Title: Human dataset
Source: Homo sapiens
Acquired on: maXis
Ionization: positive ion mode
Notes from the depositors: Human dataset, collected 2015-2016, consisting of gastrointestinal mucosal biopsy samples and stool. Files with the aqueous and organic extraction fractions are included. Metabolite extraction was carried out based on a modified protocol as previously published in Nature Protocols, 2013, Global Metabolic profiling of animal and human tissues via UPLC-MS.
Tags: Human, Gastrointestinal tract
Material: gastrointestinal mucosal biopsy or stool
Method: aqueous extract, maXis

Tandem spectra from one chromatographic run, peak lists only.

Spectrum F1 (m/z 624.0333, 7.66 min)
strong (>30%): 622.029
medium (5-30%): 540.006
weak (<5%): 477.989 558.015 393.969 475.992

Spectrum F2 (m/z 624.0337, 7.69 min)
strong (>30%): 622.029
medium (5-30%): 540.005
weak (<5%): 477.988 558.015 393.969 475.991

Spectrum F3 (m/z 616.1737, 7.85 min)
strong (>30%): 616.174 557.163
medium (5-30%): 558.165 133.084 437.189 177.111 614.237 540.002 558.016 585.063 559.165 124.077 146.084 472.254

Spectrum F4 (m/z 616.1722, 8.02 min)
strong (>30%): 616.174 557.158
medium (5-30%): 558.167 405.204 124.081 133.083 540.010 250.805 153.091 129.100 177.110 225.778 525.289 559.016

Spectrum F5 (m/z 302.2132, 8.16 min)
strong (>30%): 282.280 264.268 252.270
medium (5-30%): 283.282 198.221 265.271 95.088 253.266 252.306 242.109 135.113 111.080 199.148 213.166

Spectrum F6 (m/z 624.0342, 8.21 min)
strong (>30%): 622.029
medium (5-30%): 540.005 477.988
weak (<5%): 558.015 393.969 475.991 455.985

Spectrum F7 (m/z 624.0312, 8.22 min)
strong (>30%): 622.029
medium (5-30%): 540.005 477.988
weak (<5%): 558.016 475.992 393.971 455.986

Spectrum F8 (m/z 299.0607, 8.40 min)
strong (>30%): 282.278 283.029
medium (5-30%): 255.999 265.018 184.073 283.279 299.060 225.046 192.977 267.001 281.051 140.988 240.107 248.989

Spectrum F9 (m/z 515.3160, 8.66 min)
strong (>30%): 459.251 104.107
medium (5-30%): 313.275 146.982 460.252 478.332
weak (<5%): 184.074 162.947

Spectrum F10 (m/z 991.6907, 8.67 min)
strong (>30%): 496.350
medium (5-30%): 497.351 184.077 991.690 104.109
weak (<5%): 478.337 498.353

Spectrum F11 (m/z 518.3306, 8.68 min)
strong (>30%): 459.256 104.109
medium (5-30%): 184.076 146.984 460.258 313.278 518.331
weak (<5%): 461.260 314.281 415.227 125.002

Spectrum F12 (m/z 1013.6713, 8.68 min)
strong (>30%): 518.330 459.255
medium (5-30%): 104.109 519.333 496.346 1013.670 520.343 460.258 184.076

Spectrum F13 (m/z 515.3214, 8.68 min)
strong (>30%): 459.255 104.109
medium (5-30%): 313.279 146.984 460.260 478.337
weak (<5%): 184.077 240.103 485.781 105.112 314.283

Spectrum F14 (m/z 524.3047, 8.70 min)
strong (>30%): 184.075 478.333 104.107
medium (5-30%): 496.344 185.077 282.012 496.236 494.234 125.001 240.101 313.275 220.039 419.256 224.000

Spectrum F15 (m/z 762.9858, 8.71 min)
strong (>30%): 104.108 459.252 518.325
medium (5-30%): 515.318 478.333 105.114 496.343 460.253 184.073 515.821 146.984 313.277 497.344 762.983

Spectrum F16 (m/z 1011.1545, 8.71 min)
strong (>30%): 518.326 459.254
medium (5-30%): 104.108 519.329 496.342 460.256 520.335 120.082
weak (<5%): 184.073 510.358

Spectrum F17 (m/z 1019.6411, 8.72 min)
strong (>30%): 496.344 184.075 104.108 497.347 520.339 519.327
medium (5-30%): 518.326 459.254 478.327 460.258 105.112 521.347 552.262 461.258

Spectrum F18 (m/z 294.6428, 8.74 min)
strong (>30%): 256.002 184.075 237.993 104.107 196.928
medium (5-30%): 240.100 259.006 206.921 222.943 211.970 251.958 216.938 212.942 115.963

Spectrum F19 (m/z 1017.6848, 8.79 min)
strong (>30%): 184.072 496.339 522.353
medium (5-30%): 497.343 518.317 104.107 1017.681 523.356 185.075 519.321 478.329 459.247
weak (<5%): 498.340 124.999

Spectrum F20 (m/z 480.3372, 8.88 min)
strong (>30%): 184.071 480.339 104.105 124.999 181.024
medium (5-30%): 240.096 339.284 166.060 340.289 98.983 182.028
weak (<5%): 185.074 123.115 265.248

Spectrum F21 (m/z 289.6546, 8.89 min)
strong (>30%): 184.071 256.003 104.106 237.988 258.013
medium (5-30%): 181.022 252.953 124.999 214.937 240.098 198.112 259.006 170.912 196.928

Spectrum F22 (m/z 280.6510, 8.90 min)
strong (>30%): 184.070 167.082 136.930 162.944 177.068 195.078 223.073
medium (5-30%): 178.075 165.066 180.956 124.998 104.106 118.919 205.070

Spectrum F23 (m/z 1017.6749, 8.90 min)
strong (>30%): 496.333 522.349 184.070 104.106
medium (5-30%): 523.353 497.336 1017.676 504.334 478.320
weak (<5%): 524.356 544.332 625.441 519.316

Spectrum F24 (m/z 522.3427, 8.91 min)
strong (>30%): 184.069
medium (5-30%): 104.105 522.340 124.996 185.071 339.278 504.329
weak (<5%): 258.102

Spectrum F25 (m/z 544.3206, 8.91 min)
strong (>30%): 485.248 104.104 486.251
medium (5-30%): 146.977 339.278 544.321 184.067 487.254
weak (<5%): 340.283 441.222

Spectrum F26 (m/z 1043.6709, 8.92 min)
strong (>30%): 522.339
medium (5-30%): 184.068 523.341 104.104 1043.670 504.328
weak (<5%): 524.343

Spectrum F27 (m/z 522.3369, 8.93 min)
strong (>30%): 184.067
medium (5-30%): 104.103 522.335 124.995 185.069
weak (<5%): 339.275 504.324

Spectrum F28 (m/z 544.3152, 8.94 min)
strong (>30%): 485.243 104.103
medium (5-30%): 486.246 146.975 544.314 339.275 184.066
weak (<5%): 487.248 442.229 504.322 340.277 441.220

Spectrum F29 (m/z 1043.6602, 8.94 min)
strong (>30%): 522.334 184.066
medium (5-30%): 523.337 104.103 1043.660 518.296 504.322 524.340
weak (<5%): 544.310 545.314

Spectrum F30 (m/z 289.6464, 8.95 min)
strong (>30%): 184.066 255.993 124.994 214.929 196.922 199.928 274.004 102.088 240.088 237.986 252.945
medium (5-30%): 259.001 206.918 225.982

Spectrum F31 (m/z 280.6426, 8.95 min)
strong (>30%): 184.066 104.103 162.940 112.987 136.926 118.915
medium (5-30%): 154.935 167.079 124.994 180.951 178.068 179.078 166.054 192.951

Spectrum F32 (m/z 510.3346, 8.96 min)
strong (>30%): 184.066 104.103
medium (5-30%): 510.333 337.261 185.071 124.994 327.275 492.322
weak (<5%): 258.098 338.263 155.005

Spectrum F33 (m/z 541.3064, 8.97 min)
strong (>30%): 485.245 104.103
medium (5-30%): 339.275 146.975 486.245 504.317 184.065 441.221
weak (<5%): 475.195 457.176 105.106 133.082 91.053 541.305

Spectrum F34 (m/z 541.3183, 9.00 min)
strong (>30%): 485.253
medium (5-30%): 104.104 146.978 339.283 184.070 486.253 105.111 455.166 240.098 505.334 109.099
weak (<5%): 504.342 445.205 541.319

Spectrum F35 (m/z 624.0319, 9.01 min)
strong (>30%): 622.029
medium (5-30%): 540.004 477.989
weak (<5%): 558.015 475.993 455.986 393.970 413.976

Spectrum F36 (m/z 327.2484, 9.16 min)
strong (>30%): 327.249 169.101
medium (5-30%): 157.101 143.086 267.218 159.111 310.303 105.069 233.900 195.081 149.098 284.245 130.075 271.170

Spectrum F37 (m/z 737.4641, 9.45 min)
strong (>30%): 737.464
medium (5-30%): 184.063 459.222 210.110 201.112 144.067 456.333 503.906 124.073 482.240 91.078 733.122 102.067 682.282

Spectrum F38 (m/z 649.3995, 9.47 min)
strong (>30%): 649.398
medium (5-30%): 301.121
weak (<5%): 371.132 646.216 184.057 177.099 375.221 375.163 647.224 189.973 192.099 168.095 556.932 584.260

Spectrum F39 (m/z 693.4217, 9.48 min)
strong (>30%): 693.423
medium (5-30%): 166.080 133.079 544.752 199.105 144.067 440.208 233.051 417.485 365.049 375.826 104.101
weak (<5%): 236.122 418.200

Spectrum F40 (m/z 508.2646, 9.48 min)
strong (>30%): 184.057 339.267 154.997 104.099 337.244 441.176 338.252 421.196 242.940 281.075 154.927 170.982 449.329 210.908

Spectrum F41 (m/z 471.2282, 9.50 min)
strong (>30%): 471.229 337.257
medium (5-30%): 134.976 169.017 377.251 112.995 209.011 213.923 269.212 197.880 157.008 179.006 468.318 439.197

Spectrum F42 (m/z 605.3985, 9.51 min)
strong (>30%): 605.399
weak (<5%): 124.075 322.008 342.293 446.864 177.102 328.211 341.292 349.952 107.085 301.130 582.308 139.029 178.095

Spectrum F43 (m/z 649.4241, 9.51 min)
strong (>30%): 649.424
medium (5-30%): 177.110 124.090 229.895 226.003
weak (<5%): 102.066 601.984 166.080 393.140 447.966 210.138 274.147 227.013 240.180

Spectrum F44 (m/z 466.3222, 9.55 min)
strong (>30%): 294.311 312.320
medium (5-30%): 295.314 466.321 155.008 392.286 313.325 448.310
weak (<5%): 98.982 296.314

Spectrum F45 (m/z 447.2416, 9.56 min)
strong (>30%): 447.241 169.024 337.269 313.267 112.999 134.980
medium (5-30%): 353.263 109.099 314.274 338.267 209.016 133.100 123.113 315.277

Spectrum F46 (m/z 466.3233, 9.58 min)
strong (>30%): 294.312
medium (5-30%): 312.321 295.314 466.322 155.008 392.286 313.326
weak (<5%): 448.313

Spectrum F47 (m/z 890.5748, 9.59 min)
strong (>30%): 466.322
medium (5-30%): 467.325 294.312 312.320 448.313 468.328 295.315
weak (<5%): 313.324 469.223 449.315 155.007 313.267 463.205 392.286

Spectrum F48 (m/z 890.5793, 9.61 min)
strong (>30%): 466.324
medium (5-30%): 467.328 294.312 312.323 448.311 313.269 887.462 295.315 469.225 155.010 142.027
weak (<5%): 468.334 449.317 313.329

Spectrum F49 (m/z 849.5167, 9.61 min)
strong (>30%): 313.271 169.024
medium (5-30%): 407.251 314.274 112.999 408.256 187.036 170.027
weak (<5%): 315.275

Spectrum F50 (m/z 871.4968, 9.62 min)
strong (>30%): 447.243
medium (5-30%): 448.247 169.025 313.270 134.981
weak (<5%): 337.273 449.248

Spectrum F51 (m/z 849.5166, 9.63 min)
strong (>30%): 313.270 169.024 407.251
medium (5-30%): 314.273 187.035 112.999 408.255
weak (<5%): 239.234 409.252 315.276

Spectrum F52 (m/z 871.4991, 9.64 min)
strong (>30%): 447.243 448.247
medium (5-30%): 169.023 313.272 337.270
weak (<5%): 449.248 134.980 113.000 353.263

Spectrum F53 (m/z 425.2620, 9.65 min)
strong (>30%): 313.270 169.024 112.999
medium (5-30%): 314.274 187.036 170.026
weak (<5%): 95.085 109.099 257.244

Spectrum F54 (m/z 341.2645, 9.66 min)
strong (>30%): 341.265
medium (5-30%): 105.035 255.219 135.122 201.023 243.093 147.122 229.955 127.100 216.012 302.134 122.966 155.974 262.095

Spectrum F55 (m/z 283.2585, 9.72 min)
strong (>30%): 187.935 186.928 188.925
medium (5-30%): 260.962 189.933 200.942 184.928 258.950 197.932 202.957 202.937 196.923 242.932 107.083

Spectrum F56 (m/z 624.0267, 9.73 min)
strong (>30%): 622.023
medium (5-30%): 540.000 558.010
weak (<5%): 477.984 455.982 393.965 475.987 624.028

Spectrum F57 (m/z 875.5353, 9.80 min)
strong (>30%): 169.025 339.286 313.273
medium (5-30%): 407.254 447.246 314.276 448.247 113.000 433.267 340.293 187.037 337.269 170.029 408.257

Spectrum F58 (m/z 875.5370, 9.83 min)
strong (>30%): 169.025 339.287 313.272
medium (5-30%): 407.253 340.292 433.270 314.275 113.000 447.247 187.036 448.259
weak (<5%): 265.250 408.261 171.027

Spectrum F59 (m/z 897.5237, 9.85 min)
strong (>30%): 339.289 473.263 169.026 447.248
medium (5-30%): 474.266 433.272 448.252 113.000 187.036 340.294 449.251 337.275 134.982
weak (<5%): 265.251

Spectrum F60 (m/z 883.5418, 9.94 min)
strong (>30%): 169.026 473.261 433.271
medium (5-30%): 339.287 474.262 187.039 434.279 113.000 447.255
weak (<5%): 340.291 400.930 247.243 603.862 265.247

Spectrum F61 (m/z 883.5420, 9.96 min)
strong (>30%): 169.026 473.262 433.268
medium (5-30%): 339.288 474.267 113.000 265.248 129.100 434.276 170.031
weak (<5%): 471.247 134.980 340.295 447.245

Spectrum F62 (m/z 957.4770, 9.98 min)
strong (>30%): 507.201 339.290 509.200 508.203 505.205 489.189 337.271
medium (5-30%): 333.939 491.188 490.189 487.187 957.479 395.203 242.958

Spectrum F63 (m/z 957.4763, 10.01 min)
strong (>30%): 507.202 339.292 509.197 489.192 505.194 508.207 340.290 337.276
medium (5-30%): 957.477 491.189 351.940 333.926 490.194 260.967

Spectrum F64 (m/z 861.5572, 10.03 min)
strong (>30%): 169.026 339.289 411.286
medium (5-30%): 433.271 113.000 299.293 412.293 340.288 559.283 560.300 297.284 159.091 170.030 409.294

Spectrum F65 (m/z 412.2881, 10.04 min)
strong (>30%): 113.000 169.025
medium (5-30%): 115.001 94.989 171.032 170.027
weak (<5%): 186.969 95.063 331.268 204.931 257.067 137.991 331.818 90.910

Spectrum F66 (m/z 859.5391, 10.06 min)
strong (>30%): 169.025 339.287
medium (5-30%): 113.000 433.270 411.284 559.288 299.289 447.248 340.292 170.029 313.272 187.034
weak (<5%): 410.268 111.116

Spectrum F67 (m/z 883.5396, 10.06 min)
strong (>30%): 473.261 169.024
medium (5-30%): 474.264 433.267 339.286 434.273 431.249 475.270 265.247 134.982 340.291
weak (<5%): 136.076 113.000 379.280

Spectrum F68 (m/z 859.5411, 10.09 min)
strong (>30%): 169.025 339.287
medium (5-30%): 433.268 112.999 340.290 411.285 448.249 447.246 187.037 299.289 434.270 409.268 341.290
weak (<5%): 559.290

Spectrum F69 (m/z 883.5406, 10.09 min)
strong (>30%): 473.260 169.025
medium (5-30%): 474.265 431.248 475.269 433.270 339.287
weak (<5%): 129.101 170.027 372.124 134.981 434.265 112.998 171.031

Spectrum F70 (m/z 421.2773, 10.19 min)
strong (>30%): 169.029 113.002
medium (5-30%): 313.278 155.015 311.257 150.949 153.005 52.944 184.988 234.914 50.054 109.101 167.114 215.015

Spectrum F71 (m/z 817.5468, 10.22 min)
strong (>30%): 169.028
medium (5-30%): 113.002 409.277 297.283 184.077 299.291 170.030 221.225 629.575 407.259 97.106 144.088 143.973 515.264

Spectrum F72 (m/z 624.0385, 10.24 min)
strong (>30%): 622.035
medium (5-30%): 540.010 477.991
weak (<5%): 558.020 393.973

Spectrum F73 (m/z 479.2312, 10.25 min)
strong (>30%): 479.231
medium (5-30%): 169.026 113.002 365.303 198.004 366.369 176.112 295.130 107.085 116.090 105.888
weak (<5%): 454.155 210.122 337.045

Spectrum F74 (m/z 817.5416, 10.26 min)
strong (>30%): 169.027
medium (5-30%): 409.274 112.999 170.027 297.282 184.072 411.287 111.117
weak (<5%): 410.277 355.272 391.218 177.163 171.041 203.085

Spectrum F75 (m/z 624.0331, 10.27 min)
strong (>30%): 622.029
medium (5-30%): 540.005 477.988 558.015
weak (<5%): 455.985 393.969

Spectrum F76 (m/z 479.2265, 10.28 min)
strong (>30%): 479.228 112.999
medium (5-30%): 169.026 365.306 366.305 339.294 341.303 163.130 95.081 129.100 199.987 213.017 378.936 278.151

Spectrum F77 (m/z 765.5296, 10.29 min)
strong (>30%): 765.532
medium (5-30%): 129.103 177.111 242.951 403.162 355.231 267.175 102.058 474.287 294.144 644.868 187.062 139.050 159.095

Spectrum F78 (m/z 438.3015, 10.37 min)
strong (>30%): 112.998 169.024 327.284
medium (5-30%): 170.028 328.288 325.263 109.098 135.111 171.030 187.008
weak (<5%): 187.034 112.121 94.954 233.053

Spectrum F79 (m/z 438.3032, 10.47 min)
strong (>30%): 113.000 169.025
medium (5-30%): 170.029 327.286
weak (<5%): 136.996 171.031 95.084 114.003

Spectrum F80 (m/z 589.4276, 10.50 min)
strong (>30%): 589.426
medium (5-30%): 166.090 517.134 182.984 296.868 226.996 307.872 144.071 330.133 282.123 163.135 364.025 267.842 555.942

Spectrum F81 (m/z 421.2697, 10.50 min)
strong (>30%): 169.025 112.999
medium (5-30%): 313.273 311.256 105.078 147.013 119.082 236.974 173.005 143.078 133.974 333.115 374.245 93.070

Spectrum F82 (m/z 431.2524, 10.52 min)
strong (>30%): 169.025 112.999
medium (5-30%): 431.252 191.007 181.160 137.000 94.988 139.015 109.100 263.241 373.184 107.080
weak (<5%): 202.971 308.277

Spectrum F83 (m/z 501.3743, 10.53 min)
strong (>30%): 501.375
weak (<5%): 113.001 169.025 187.032 195.923 420.038 140.027 253.954 119.091 145.125 423.205 475.183 341.303 238.120

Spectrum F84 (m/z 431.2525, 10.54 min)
strong (>30%): 169.025 113.000
medium (5-30%): 431.252 191.007 191.107 109.101 202.958 134.982 139.017 170.030 151.013
weak (<5%): 182.127 204.050 95.090

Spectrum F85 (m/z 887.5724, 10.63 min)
strong (>30%): 169.026 341.305 435.286
medium (5-30%): 113.001 342.305 475.277 339.287 187.036 436.290 457.274 170.029 121.099 341.344 340.294

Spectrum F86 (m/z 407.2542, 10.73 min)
strong (>30%): 169.026 113.000
medium (5-30%): 170.025 149.132 137.000 94.992
weak (<5%): 168.951 93.074 279.270 156.989 121.103 236.005 141.979 341.225

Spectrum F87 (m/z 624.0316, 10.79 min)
strong (>30%): 622.029
medium (5-30%): 540.005 477.988
weak (<5%): 558.015 393.970 475.991

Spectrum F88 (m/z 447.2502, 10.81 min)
strong (>30%): 169.027 447.251 113.000 337.275 339.291 445.270 313.274 353.269
medium (5-30%): 134.981 314.274 319.262 109.101 187.041 151.084

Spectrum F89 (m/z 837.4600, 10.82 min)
strong (>30%): 383.167 509.219 242.958 507.208 189.006 210.930 240.955 385.169 510.223 223.024 386.169 260.968 382.166 213.022

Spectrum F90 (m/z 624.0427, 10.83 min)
strong (>30%): 622.039
medium (5-30%): 540.013 477.996
weak (<5%): 558.024 393.976

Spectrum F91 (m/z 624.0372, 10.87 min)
strong (>30%): 622.034
medium (5-30%): 540.009
weak (<5%): 477.991 558.020 393.971
